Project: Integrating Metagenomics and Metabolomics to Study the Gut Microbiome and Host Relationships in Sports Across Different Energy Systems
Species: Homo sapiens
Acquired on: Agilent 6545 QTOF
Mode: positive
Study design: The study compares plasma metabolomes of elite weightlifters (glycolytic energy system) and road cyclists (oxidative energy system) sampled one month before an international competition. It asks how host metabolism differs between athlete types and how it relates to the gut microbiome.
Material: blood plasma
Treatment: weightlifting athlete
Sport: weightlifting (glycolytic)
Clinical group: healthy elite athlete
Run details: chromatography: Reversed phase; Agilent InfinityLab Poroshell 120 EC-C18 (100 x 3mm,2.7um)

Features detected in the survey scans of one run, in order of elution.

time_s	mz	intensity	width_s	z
916	862.503	1.5e3	13	-
916	295.227	1.5e3	7	-
916	881.515	1.3e3	12	-
917	774.598	6.0e3	55	-
917	539.431	4.4e3	7	-
917	601.484	2.5e3	8	-
917	447.405	2.1e3	11	-
917	616.463	1.7e3	8	-
917	812.760	1.6e3	9	-
917	656.496	1.5e3	11	-
917	804.669	1.5e3	27	-
917	986.256	1.4e3	8	-
918	281.248	8.7e3	5	1
918	600.482	3.9e3	7	-
918	419.353	3.2e3	9	-
918	299.259	2.2e3	4	-
918	177.112	1.8e3	15	-
918	888.524	1.8e3	17	-
918	885.503	1.7e3	8	-
918	813.545	1.5e3	10	-
918	922.466	1.3e3	11	-
919	628.502	5.3e3	6	1
919	455.374	5.2e3	8	-
919	477.356	4.7e3	5	-
919	828.606	3.9e3	18	-
919	800.602	2.8e3	6	-
919	774.633	2.2e3	6	-
919	748.604	2.0e3	11	-
919	890.525	1.7e3	12	-
919	256.263	1.7e3	7	-
919	956.506	1.6e3	14	-
919	391.343	1.5e3	7	-
920	521.421	7.4e3	11	-
920	509.382	6.4e3	4	-
920	720.588	2.4e3	59	-
920	469.389	2.0e3	8	-
920	283.263	1.8e3	18	-
920	924.485	1.7e3	12	-
921	896.452	2.1e3	19	-
921	149.059	2.1e3	19	-
921	826.532	1.8e3	6	-
922	757.621	7.8e3	143	-
922	584.474	5.9e3	7	-
922	371.245	2.8e3	31	-
922	417.374	2.5e3	5	-
922	478.331	2.3e3	41	-
922	753.591	1.9e3	7	-
922	862.632	1.4e3	7	-
923	185.078	4.3e3	76	-
923	793.643	2.2e3	12	-
923	719.539	1.6e3	11	-
923	771.030	1.6e3	15	2
923	800.546	1.6e3	8	-
923	343.287	1.5e3	11	-
923	774.670	1.3e3	9	-
924	125.000	6.1e3	53	-
924	910.514	2.4e3	115	-
924	730.565	2.3e3	7	-
924	631.484	1.3e3	8	-
925	540.448	7.3e3	6	1
925	823.470	5.8e3	28	1
925	62.929	2.2e3	18	-
925	223.170	2.0e3	9	-
925	496.384	1.9e3	12	-
925	496.341	1.5e3	25	-
925	933.511	1.5e3	23	-
925	842.459	1.5e3	16	-
925	863.515	1.4e3	7	-
925	672.538	1.3e3	9	-
926	766.533	5.2e3	10	-
926	264.269	4.4e3	36	-
926	803.496	3.7e3	43	-
926	773.651	2.6e3	12	-
926	748.583	1.7e3	8	-
926	441.321	1.5e3	12	-
926	858.496	1.5e3	16	-
927	496.421	7.6e3	5	-
927	771.520	1.8e3	20	-
927	839.441	1.6e3	11	-
927	850.557	1.6e3	5	-
927	835.737	1.3e3	6	-
927	543.399	1.2e3	5	-
928	801.586	2.2e3	8	-
928	104.107	2.1e3	29	-
928	803.574	1.6e3	9	-
928	905.424	1.5e3	16	-
929	452.395	6.5e3	6	-
929	535.398	6.4e3	7	-
929	380.250	2.9e3	34	-
929	800.617	2.8e3	27	-
929	841.456	2.6e3	46	-
929	734.615	2.4e3	8	-
929	772.033	2.3e3	15	1
929	776.605	1.9e3	42	-
930	59.050	3.6e3	16	-
930	281.050	3.5e3	15	-
930	435.370	3.3e3	4	-
930	224.129	2.8e3	27	-
930	809.492	1.8e3	21	-
930	719.605	1.7e3	12	-
930	299.259	1.5e3	6	-
931	355.071	7.9e3	4	-
931	820.611	7.3e3	8	-
931	391.343	7.3e3	6	-
931	739.517	6.3e3	26	1
931	408.369	3.3e3	5	-
931	297.083	2.8e3	7	-
931	828.673	2.1e3	16	-
931	502.397	1.4e3	9	-
932	347.316	6.2e3	6	-
932	718.578	5.1e3	117	1
932	538.423	4.0e3	13	-
932	731.538	3.1e3	27	2
932	540.442	3.1e3	27	-
932	730.575	2.5e3	10	-
932	823.594	2.4e3	8	-
932	844.618	1.7e3	7	-
932	837.674	1.5e3	6	-
932	802.491	1.4e3	11	-
932	775.641	1.4e3	11	-
932	887.519	1.4e3	11	-
932	920.463	1.3e3	11	-
933	767.536	3.3e3	16	-
933	262.254	2.6e3	24	-
933	587.452	1.8e3	10	-
934	468.420	5.4e3	7	-
934	717.589	4.6e3	69	-
934	802.537	4.4e3	32	1
934	802.575	1.8e3	9	-
934	831.634	1.8e3	6	-
934	133.101	1.7e3	13	-
934	830.691	1.7e3	5	-
934	129.018	1.4e3	7	-
935	805.501	3.6e3	38	-
935	501.393	2.2e3	20	-
935	848.593	1.6e3	12	-
935	283.264	1.4e3	11	-
936	355.070	8.5e3	4	1
936	223.064	7.7e3	9	-
936	554.177	6.3e3	9	-
936	373.099	5.7e3	9	-
936	281.052	5.6e3	8	-
936	798.632	5.2e3	13	-
936	556.175	3.0e3	7	-
936	824.650	2.9e3	129	-
936	789.668	2.6e3	8	-
936	463.377	1.9e3	4	-
936	801.485	1.8e3	13	-
936	855.584	1.8e3	41	-
937	798.602	6.6e3	13	-
937	431.387	2.9e3	36	-
937	550.629	2.4e3	66	-
937	831.625	2.0e3	16	-
937	499.402	1.8e3	5	-
937	740.644	1.7e3	6	-
937	769.687	1.5e3	9	-
937	802.597	1.5e3	5	-
938	223.170	3.0e3	6	-
938	826.525	2.3e3	6	-
938	678.507	2.3e3	30	-
938	504.414	2.1e3	9	-
938	559.397	2.0e3	9	-
938	755.606	1.9e3	12	-
938	62.929	1.8e3	16	-
938	719.536	1.4e3	17	-
938	680.484	1.2e3	12	-
939	561.413	8.9e3	10	1
939	451.379	3.7e3	5	-
939	778.592	1.7e3	8	-
939	801.616	1.6e3	13	-
940	733.610	5.1e3	60	-
940	469.424	4.1e3	7	-
940	890.503	1.9e3	12	-
940	85.101	1.9e3	8	-
940	757.673	1.8e3	12	-
940	944.455	1.8e3	34	-
940	795.719	1.4e3	12	-
940	343.286	1.4e3	9	-
940	829.680	1.3e3	16	-
941	537.414	4.6e3	5	-
941	799.604	3.1e3	66	-
941	785.490	2.5e3	31	-
941	791.610	1.9e3	8	-
941	533.383	1.8e3	16	-
941	121.072	1.6e3	11	-
941	886.506	1.6e3	22	-
942	698.527	1.7e3	11	-
942	933.513	1.5e3	14	-
942	594.485	1.3e3	8	-
943	430.383	6.1e3	29	-
943	800.581	2.2e3	22	-
943	212.238	1.8e3	9	-
943	419.351	1.5e3	5	-
943	747.646	1.5e3	9	-
944	565.444	2.7e3	15	-
944	458.348	2.0e3	40	-
944	620.495	1.7e3	8	-
945	619.491	2.6e3	16	-
945	722.554	2.5e3	30	-
945	748.582	1.8e3	8	-
945	615.458	1.7e3	4	-
945	850.669	1.6e3	34	-
945	441.322	1.5e3	4	-
946	797.590	6.6e3	9	-
946	700.573	2.2e3	15	-
946	177.113	1.8e3	23	-
946	922.469	1.6e3	8	-
947	928.479	5.8e3	50	1
947	862.502	2.1e3	60	1
948	735.573	4.7e3	120	-
948	349.295	1.6e3	9	-
949	405.373	6.8e3	5	-
949	291.233	6.1e3	4	-
949	298.366	2.4e3	8	-
949	720.553	2.4e3	24	-
949	584.485	1.5e3	12	-
950	379.285	8.6e3	5	1
950	539.432	7.2e3	9	-
950	184.111	2.3e3	54	-
950	748.615	2.0e3	17	-
951	734.609	3.0e3	11	-
951	800.577	2.6e3	7	-
951	888.514	2.2e3	31	-
952	391.357	7.3e3	8	1
952	114.091	4.3e3	10	-
952	240.233	3.5e3	6	-
952	198.186	3.5e3	18	-
952	268.264	3.3e3	9	-
952	861.506	2.6e3	95	-
952	139.112	2.5e3	54	-
952	254.249	2.5e3	10	-
952	756.626	2.4e3	11	-
952	321.335	2.2e3	9	-
952	862.631	1.9e3	12	-
952	721.561	1.2e3	9	-
953	385.351	5.4e3	9	-
953	789.670	4.6e3	24	-
953	212.201	3.8e3	12	-
953	142.123	3.5e3	9	-
953	485.398	3.1e3	6	-
953	135.117	3.0e3	29	-
953	170.154	3.0e3	12	-
953	791.625	2.9e3	60	-
953	543.401	2.4e3	6	-
953	595.350	2.4e3	6	-
953	736.575	2.3e3	45	-
953	779.581	2.2e3	9	-
953	77.038	1.9e3	12	-
953	841.485	1.5e3	8	-
953	931.495	1.4e3	4	-
954	395.221	8.2e3	4	-
954	577.388	4.0e3	7	1
954	728.565	3.5e3	36	-
954	407.357	3.4e3	10	-
954	826.560	3.3e3	11	-
954	779.542	3.2e3	10	-
954	573.451	2.5e3	6	-
954	844.620	2.4e3	17	-
954	837.674	2.2e3	6	-
954	738.542	2.2e3	15	-
954	850.613	1.7e3	43	-
954	698.527	1.5e3	4	-
955	846.539	6.5e3	53	-
955	823.532	6.4e3	17	-
955	822.635	5.5e3	80	-
955	519.405	5.0e3	16	1
955	591.461	4.6e3	11	1
955	315.163	3.5e3	4	-
955	842.567	3.1e3	7	-
955	824.612	2.9e3	113	-
955	844.579	2.7e3	7	-
955	223.170	2.7e3	7	-
955	840.587	2.3e3	9	-
955	177.164	2.2e3	5	-
955	898.461	2.1e3	14	-
955	477.392	1.9e3	5	-
956	360.324	7.3e3	9	1
956	565.405	6.9e3	10	1
956	822.484	3.4e3	10	-
956	282.279	3.3e3	11	-
956	100.076	3.2e3	8	-
956	776.521	1.9e3	8	-
956	137.132	1.8e3	11	-
956	149.058	1.7e3	8	-
956	864.505	1.6e3	9	-
956	874.559	1.5e3	8	-
957	303.305	4.1e3	9	-
957	790.671	3.5e3	6	-
957	156.138	3.2e3	7	-
957	226.217	3.0e3	13	-
957	128.107	3.0e3	7	-
957	184.170	2.9e3	10	-
957	149.133	2.7e3	13	-
957	748.584	2.6e3	7	-
957	734.616	2.3e3	16	-
957	714.589	1.6e3	8	-
957	556.444	1.4e3	15	-
958	747.607	4.9e3	164	-
958	501.394	3.2e3	7	-
958	770.518	2.4e3	32	-
959	540.499	7.9e3	4	-
959	814.687	7.3e3	202	-
959	109.101	5.9e3	22	-
959	123.117	3.4e3	18	-
959	403.359	3.2e3	5	-
959	163.148	2.6e3	30	-
959	767.654	2.4e3	6	-
959	277.217	1.9e3	8	-
960	207.174	8.3e3	4	-
960	299.259	7.7e3	7	-
960	253.253	7.3e3	4	-
960	557.457	7.3e3	5	-
960	263.237	6.5e3	4	-
960	579.404	5.8e3	4	-
960	69.070	3.6e3	28	-
960	97.101	3.6e3	32	-
960	105.070	3.3e3	6	-
960	839.635	3.3e3	176	-
960	133.101	3.1e3	27	-
960	107.086	2.9e3	46	-
960	541.447	2.5e3	5	-
960	794.723	2.2e3	6	-
960	707.588	2.0e3	10	-
960	279.094	1.8e3	18	-
960	830.646	1.7e3	7	-
961	369.429	2.5e3	33	-
961	478.331	1.9e3	7	-
961	789.706	1.6e3	8	-
961	805.498	1.4e3	8	-
962	612.557	5.2e3	5	-
962	212.238	2.2e3	46	-
962	355.070	1.9e3	8	-
962	762.706	1.6e3	6	-
963	700.524	5.2e3	7	-
963	720.590	2.8e3	74	-
963	720.555	2.8e3	92	-
963	177.112	1.9e3	7	-
963	80.940	1.8e3	10	-
964	865.525	1.9e3	41	-
965	433.368	8.9e3	6	-
965	284.295	6.0e3	5	-
965	614.600	3.9e3	8	1
965	415.358	3.5e3	6	-
965	451.379	2.9e3	5	-
965	848.649	2.3e3	114	-
965	638.572	2.2e3	5	-
965	748.599	1.9e3	17	-
966	741.560	3.3e3	12	-
966	533.457	2.2e3	30	-
966	825.654	1.7e3	63	-
966	899.497	1.6e3	17	-
966	608.488	1.5e3	5	-
966	802.686	1.2e3	10	-
967	491.372	8.2e3	7	1
967	752.559	7.0e3	74	-
967	753.586	6.2e3	8	-
967	789.561	5.7e3	8	-
967	341.178	5.6e3	5	-
967	447.347	4.9e3	8	-
967	617.475	4.7e3	7	1
967	803.542	3.9e3	7	-
967	860.615	3.7e3	7	-
967	831.628	3.6e3	8	-
967	740.559	3.4e3	43	-
967	656.496	3.2e3	6	-
967	149.036	3.0e3	25	-
967	419.352	3.0e3	37	-
967	493.387	2.7e3	7	-
967	539.432	2.5e3	22	-
967	283.263	2.4e3	17	-
967	739.545	2.3e3	19	-
967	803.580	2.3e3	7	-
967	779.600	2.2e3	9	-
967	551.468	2.1e3	6	-
967	755.594	2.0e3	8	-
967	779.576	1.9e3	23	-
967	933.512	1.7e3	29	-
967	149.058	1.6e3	16	-
967	874.558	1.6e3	7	-
967	878.486	1.3e3	11	-
968	575.467	7.8e3	5	-
968	593.478	6.5e3	6	-
968	822.597	4.7e3	55	1
968	615.459	4.7e3	8	1
968	467.374	4.5e3	4	-
968	391.344	3.8e3	6	-
968	265.253	2.8e3	7	-
968	517.388	2.7e3	23	-
968	856.717	2.6e3	194	-
968	776.564	2.5e3	55	-
968	848.618	2.3e3	18	-
968	167.035	2.2e3	6	-
968	592.465	2.1e3	17	-
968	738.546	1.9e3	14	-
968	775.561	1.6e3	11	-
968	846.636	1.5e3	7	-
968	408.369	1.5e3	12	-
968	105.070	1.4e3	9	-
969	750.544	7.6e3	78	1
969	496.413	2.4e3	8	-
